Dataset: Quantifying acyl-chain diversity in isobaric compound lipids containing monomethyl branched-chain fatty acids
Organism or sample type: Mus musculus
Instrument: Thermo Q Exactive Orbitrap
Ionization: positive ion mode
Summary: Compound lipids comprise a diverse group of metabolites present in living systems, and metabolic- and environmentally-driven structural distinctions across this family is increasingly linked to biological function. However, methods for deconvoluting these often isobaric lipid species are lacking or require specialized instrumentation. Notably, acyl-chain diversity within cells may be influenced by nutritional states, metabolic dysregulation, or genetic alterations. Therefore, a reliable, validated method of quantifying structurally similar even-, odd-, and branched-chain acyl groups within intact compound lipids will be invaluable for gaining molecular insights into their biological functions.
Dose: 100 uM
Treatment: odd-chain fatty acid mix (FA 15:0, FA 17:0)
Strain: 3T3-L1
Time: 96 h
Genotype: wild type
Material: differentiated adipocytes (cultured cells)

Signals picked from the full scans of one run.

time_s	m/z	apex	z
1029	846.754	4.7e5	1
1029	834.754	4.5e5	1
1029	862.785	3.7e5	1
1029	864.800	3.7e5	1
1029	794.722	3.4e5	1
1029	818.723	3.4e5	-
1032	822.753	9.6e5	1
1032	820.738	8.4e5	1
1032	848.769	8.1e5	1
1032	850.784	7.6e5	1
1032	824.768	5.1e5	1
1032	836.769	4.4e5	1
1032	876.801	4.2e5	1
1032	846.754	3.5e5	1
1036	822.753	2.1e6	1
1036	848.769	1.7e6	1
1036	820.738	1.7e6	1
1036	850.784	1.6e6	1
1036	824.768	1.1e6	1
1036	836.769	9.5e5	1
1036	876.801	7.4e5	1
1036	846.754	7.2e5	1
1036	834.754	7.0e5	1
1036	818.723	5.9e5	1
1036	864.801	5.8e5	1
1036	794.723	5.5e5	1
1036	862.785	5.4e5	1
1036	808.738	4.8e5	1
1036	433.331	4.6e5	1
1036	878.815	4.6e5	1
1036	838.783	4.5e5	1
1036	874.785	4.4e5	1
1036	792.707	3.7e5	1
1040	850.785	4.7e5	1
1040	822.754	5.7e5	1
1040	848.770	4.6e5	1
1040	820.738	4.5e5	1
1050	822.754	9.1e5	1
1050	820.738	7.4e5	1
1050	848.770	7.1e5	1
1050	850.785	7.1e5	1
1050	752.522	5.6e5	1
1050	824.768	4.4e5	1
1050	836.769	4.3e5	1
1050	876.801	3.7e5	1
1051	421.284	1.0e6	1
1052	822.754	9.8e5	1
1052	848.769	9.2e5	1
1052	850.785	8.5e5	1
1052	820.738	7.8e5	1
1052	824.767	5.0e5	1
1052	836.769	5.0e5	1
1052	876.801	4.4e5	1
1052	846.754	3.6e5	1
1052	834.754	3.4e5	1
1056	687.543	5.2e5	-
1057	690.506	5.4e5	1
1057	778.538	2.8e6	1
1057	800.520	4.5e5	-
1059	728.522	6.1e5	1
1063	820.738	7.1e5	1
1063	848.770	7.0e5	1
1063	822.754	8.6e5	1
1063	850.785	6.4e5	1
1063	836.769	3.9e5	1
1063	876.801	3.7e5	1
1063	824.768	3.6e5	1
1064	716.522	2.4e6	1
1065	780.541	6.0e5	-
1069	448.350	1.4e6	-
1069	717.554	8.9e5	1
1069	427.378	3.4e6	-
1069	315.252	5.1e5	1
1069	444.404	4.5e5	1
1070	472.435	1.9e6	1
1071	449.360	1.1e6	-
1071	428.381	9.7e5	-
1071	470.332	5.4e5	1
1073	469.328	1.6e6	-
1073	547.472	5.7e5	-
1074	859.605	4.5e5	-
1074	758.473	8.4e5	1
1075	534.451	4.4e5	1
1075	780.454	4.2e5	1
1076	492.404	3.9e6	1
1076	736.490	3.7e6	1
1076	822.753	2.6e6	1
1076	848.769	2.3e6	1
1076	820.738	2.2e6	1
1076	850.784	2.2e6	1
1076	824.768	1.4e6	1
1076	836.769	1.3e6	1
1076	876.800	1.0e6	1
1076	864.800	9.4e5	1
1076	846.754	9.1e5	1
1076	834.754	8.8e5	1
1076	862.785	7.4e5	1
1076	818.723	7.3e5	1
1076	878.815	6.6e5	1
1076	794.722	6.5e5	1
1076	838.783	6.4e5	1
1076	808.738	6.0e5	-
1076	874.785	5.3e5	1
1076	792.706	4.6e5	-
1076	796.738	3.8e5	-
1077	778.537	5.2e5	1
1078	728.522	4.3e5	-
1079	850.784	4.2e5	1
1079	820.738	4.0e5	-
1080	520.436	4.2e5	-
1082	822.753	6.6e5	1
1082	850.784	5.5e5	1
1082	848.769	5.4e5	1
1082	820.738	5.0e5	1
1082	836.769	3.4e5	1
1083	512.503	2.3e6	1
1083	678.506	2.0e6	1
1083	697.525	1.3e6	1
1084	597.487	3.8e5	1
1084	804.552	3.5e6	1
1085	826.535	5.6e5	1
1085	429.372	6.0e5	1
1086	506.420	5.5e5	-
1086	788.519	7.9e5	1
1088	339.289	7.9e5	1
1088	311.257	7.6e5	1
1088	820.738	3.8e5	-
1088	848.769	3.5e5	-
1089	716.522	9.7e5	1
1090	794.491	4.8e5	1
1091	742.479	3.7e5	1
1091	822.752	8.8e5	-
1091	820.738	8.2e5	-
1091	848.769	6.9e5	1
1091	876.800	3.4e5	1
1091	792.553	1.5e6	1
1091	561.487	6.0e5	1
1091	850.784	5.9e5	-
1092	776.519	4.4e5	-
1092	739.512	4.3e5	1
1092	705.552	4.1e5	-
1095	810.478	4.1e5	-
1095	768.492	1.6e6	-
1095	1117.283	6.3e5	2
1095	1431.090	4.4e5	1
1096	1482.050	1.7e6	1
1096	820.507	1.1e6	1
1096	611.503	6.2e5	1
1097	794.553	7.9e5	1
1097	822.752	1.9e6	1
1097	820.737	1.8e6	-
1097	848.769	1.7e6	1
1097	850.783	1.6e6	-
1097	1153.720	1.4e6	1
1097	824.767	1.0e6	-
1097	836.768	8.5e5	-
1097	753.021	8.3e5	-
1097	769.497	7.0e5	1
1097	461.362	6.1e5	1
1097	830.569	5.5e5	-
1097	700.572	4.8e5	-
1097	1510.085	3.9e5	1
1098	520.508	4.3e5	1
1099	1175.701	6.4e5	1
1100	831.571	3.6e5	-
1101	762.506	3.6e6	1
1101	802.535	2.1e6	-
1102	712.490	8.4e5	1
1102	784.488	6.5e5	1
1103	724.491	5.8e5	1
1104	435.321	7.4e5	-
1106	716.522	5.9e5	-
1106	822.753	4.4e5	-
1106	608.464	4.0e5	1
1106	850.783	4.0e5	-
1106	848.769	3.8e5	-
1106	415.272	3.5e5	1
1108	750.506	1.0e6	1
1108	662.475	5.3e5	1
1110	664.696	3.5e5	1
1110	814.535	7.3e5	1
1110	677.558	5.3e5	1
1111	778.535	3.0e6	1
1111	531.407	8.4e5	1
1112	710.472	3.9e6	1
1112	742.537	2.5e6	1
1112	732.454	7.9e5	1
1113	789.610	3.7e5	-
1114	547.472	1.2e6	1
1114	1375.975	5.9e5	1
1114	481.472	5.4e5	1
1114	1397.957	4.4e5	1
1115	714.503	2.8e6	1
1115	818.568	1.7e6	1
1115	750.542	1.1e6	1
1115	611.503	6.7e5	1
1116	704.521	1.8e6	1
1116	760.488	1.2e6	1
1118	802.535	3.1e6	-
1118	822.752	2.1e6	1
1118	848.769	2.1e6	-
1118	820.738	1.9e6	-
1118	850.783	1.7e6	-
1119	703.574	6.9e5	1
1119	640.587	6.8e5	1
1119	828.551	4.7e5	1
1119	1407.094	4.1e5	1
1119	1410.050	3.9e5	1
1120	1194.817	3.0e6	1
1120	575.503	2.2e6	1
1120	1498.083	1.0e6	1
1120	1448.065	3.5e5	1
1120	835.529	3.4e5	1
1121	808.507	7.1e5	1
1121	876.557	5.4e5	1
1121	881.516	4.0e5	1
1122	1458.049	1.2e6	1
1122	756.496	1.1e6	1
1122	859.531	9.3e5	1
1122	741.022	5.5e5	-
1122	688.526	4.7e5	-
1122	1222.848	3.9e5	1
1122	1474.084	3.6e5	1
1123	902.573	8.1e5	1
1124	738.542	3.8e5	1
1125	885.549	1.0e6	1
1125	1486.082	1.0e6	1
1125	1484.065	5.6e5	1
1126	1462.084	3.4e6	1
1126	741.552	7.7e5	1
1126	790.535	1.5e6	1
1126	750.505	1.3e6	1
1126	752.557	9.6e5	1
1126	1512.099	8.6e5	1
1126	820.736	5.2e5	-
1126	907.528	4.0e5	1
1126	1167.734	3.7e5	1
1127	1488.099	2.4e6	1
1127	687.558	1.2e6	1
1127	673.542	1.0e6	1
1127	586.438	9.6e5	1
1127	714.543	8.8e5	1
1127	1510.082	5.3e5	1
1128	782.512	8.1e5	1
1128	736.489	3.8e5	1
1128	998.286	3.5e5	1
1129	549.487	1.1e6	1
1129	764.558	1.0e6	1
1129	737.556	6.8e5	1
1129	834.524	6.2e5	-
1130	690.541	6.5e5	1
1130	809.572	5.0e5	1
1131	776.522	1.2e6	1
1131	816.551	9.3e5	1
1132	747.515	3.9e5	1
1132	429.240	1.1e6	-
1132	820.583	6.0e5	1
1132	746.513	5.1e5	-
1134	708.496	2.8e6	1
1134	760.487	1.1e6	1
1134	730.480	4.2e5	1
1135	716.555	7.9e5	1
1135	435.321	6.7e5	-
1137	587.503	9.1e5	1
1137	686.556	7.6e5	-
1137	313.273	4.9e5	1
1137	694.495	4.4e5	1
1137	668.545	4.1e5	1
1138	776.557	8.9e5	1
1138	786.504	7.1e5	1
1138	734.512	5.3e5	1
1138	767.575	3.6e5	-
1138	698.473	6.6e5	1
1139	792.549	9.6e5	1
1140	828.551	2.8e6	1
1140	685.623	4.9e5	1
1141	726.507	3.2e6	1
1141	339.289	2.7e6	1
1141	778.535	1.6e6	1
1141	854.566	5.8e5	1
1141	713.556	4.0e5	-
1141	748.488	3.6e5	1
1142	691.574	3.0e6	1
1142	724.488	2.2e6	1
1142	822.753	6.1e5	1
1142	696.496	6.0e5	1
1142	820.737	5.9e5	1
1142	850.784	5.6e5	1
1142	848.769	4.9e5	1
1142	570.546	4.3e5	-
1143	561.487	7.7e5	1
1144	804.549	1.4e6	1
1144	822.585	4.3e5	1
1144	534.502	3.7e5	1
1145	625.518	2.4e6	1
1145	776.580	7.4e5	1
1145	885.548	6.1e5	1
1145	786.540	5.7e5	1
1145	902.574	4.9e5	1
1145	1408.039	3.8e5	-
1145	1434.049	3.7e5	-
1145	1412.065	2.4e6	1
1145	522.597	8.1e5	1
1145	672.496	7.4e5	1
1145	744.495	6.7e5	1
1145	774.504	4.5e5	1
1146	1409.104	2.6e6	1
1146	722.510	1.6e6	-
1146	721.584	1.1e6	1
1146	862.624	9.5e5	1
1146	676.527	8.4e5	1
1146	1489.101	5.7e5	-
1146	816.551	5.0e5	1
1146	1431.090	3.8e5	-
1146	1470.089	3.5e5	1
1147	589.518	1.1e6	1
1147	1429.126	3.6e5	-
1148	790.573	3.7e6	1
1148	1438.078	3.0e6	1
1148	1406.143	2.4e6	1
1148	820.584	7.6e5	1
1148	1457.103	5.1e5	1
1149	1502.114	8.6e5	1
1149	1496.104	4.4e5	1
1150	873.546	1.6e6	1
1150	890.575	1.2e6	1
1150	1526.114	9.6e5	1
1151	1461.140	1.1e6	1
1151	1486.076	1.1e6	1
1151	698.556	8.7e5	1
1151	1476.098	5.8e5	1
1151	702.543	3.4e6	-
1151	245.078	5.6e5	-
1152	554.477	6.4e5	1
1153	752.558	3.2e6	1
1153	563.502	1.4e6	1
1153	570.546	9.6e5	1
1154	738.646	2.7e6	1
1155	786.580	4.4e5	-
1155	1181.752	4.1e5	-
1156	766.571	1.8e6	1
1156	678.542	1.5e6	1
1156	792.589	1.5e6	1
1156	778.573	1.4e6	1
1156	1512.093	9.6e5	1
1156	1496.065	6.5e5	1
1156	1564.129	4.8e5	-
1156	822.583	4.1e5	-
1156	623.503	4.1e5	-
1157	728.523	1.8e6	1
1157	1566.145	1.5e6	1
1157	1522.082	7.7e5	1
1158	1549.104	3.5e5	-
1158	804.551	1.8e6	1
1158	714.506	1.3e6	1
1158	830.566	1.2e6	1
1158	684.494	5.4e5	1
1158	786.503	4.4e5	-
1159	834.599	3.4e6	1
1159	751.571	8.1e5	-
1159	760.521	7.0e5	1
1159	796.526	5.5e5	1
1159	812.520	4.1e5	1
1160	766.598	1.4e6	1
1160	414.269	7.5e5	1
1162	429.240	4.5e5	1
1163	754.574	3.7e6	1
1163	601.518	3.0e6	1
1163	413.265	2.8e6	-
1163	518.492	2.2e6	1
1163	536.503	1.2e6	1
1163	861.547	5.9e5	1
1163	422.326	4.0e5	1
1163	1454.055	3.6e5	1
1164	744.494	1.2e6	1
1164	479.392	1.2e6	-
1164	1480.069	7.4e5	1
1164	770.511	7.4e5	1
1164	774.502	4.1e5	1
1164	638.607	4.0e5	1
1164	664.490	3.6e5	1
1164	780.589	2.3e6	1
1164	463.331	1.8e6	1
1164	627.534	1.6e6	1
1164	728.559	9.1e5	1
1164	1543.150	7.7e5	1
1164	878.574	4.2e5	1
1164	1506.083	4.0e5	1
1164	435.321	3.4e5	-
1165	806.566	1.4e6	1
1166	538.519	5.6e5	1
1166	1470.045	3.7e5	1
1166	264.268	3.6e5	-
1167	792.611	2.2e6	1
1167	712.488	1.8e6	1
1167	520.509	1.1e6	1
1167	465.376	9.7e5	1
1167	1448.069	7.4e5	1
1167	791.625	4.9e5	-
1168	816.589	3.8e6	1
